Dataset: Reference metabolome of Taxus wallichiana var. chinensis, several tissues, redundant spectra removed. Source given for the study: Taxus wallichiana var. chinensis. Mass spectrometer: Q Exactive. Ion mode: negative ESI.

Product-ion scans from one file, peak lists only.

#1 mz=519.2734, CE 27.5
mz,intensity
94.0039,2
100.0712,3
121.0295,5
313.1449,3
519.2709,100

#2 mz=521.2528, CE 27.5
mz,intensity
51.9344,50
59.0137,73
124.1231,45
142.0435,49
179.0714,100
190.1053,44
325.8282,46

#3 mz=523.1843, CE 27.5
mz,intensity
85.0296,4
191.0563,88
287.0579,7
349.1317,4
523.1844,100

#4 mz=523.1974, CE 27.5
mz,intensity
59.0139,36
83.0139,20
99.0451,11
122.0372,11
123.0451,24
135.0451,25
150.0321,14
153.0556,19
165.0554,15
181.0869,33
219.0292,20
287.2222,28
343.1551,19
357.1342,19
361.1660,43
475.1754,37
505.1864,9
523.2032,100

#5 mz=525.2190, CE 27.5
mz,intensity
59.0139,9
60.9931,11
88.9881,100

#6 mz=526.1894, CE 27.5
mz,intensity
61.9884,100
526.1943,6

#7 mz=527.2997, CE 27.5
mz,intensity
60.9785,19
103.9089,21
141.1333,20
265.0698,25
335.9937,23
342.9754,24
527.2943,100

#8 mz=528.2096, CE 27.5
mz,intensity
61.9884,100

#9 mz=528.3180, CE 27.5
mz,intensity
59.0138,10
61.9883,100

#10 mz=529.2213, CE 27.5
mz,intensity
69.8995,25
87.0999,26
103.1398,23
132.8761,23
139.0069,25
294.3542,26
382.9560,27
529.2219,100

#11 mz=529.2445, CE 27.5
mz,intensity
121.0295,100

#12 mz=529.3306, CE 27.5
mz,intensity
62.0304,17
89.9516,22
121.0294,22
529.3303,100
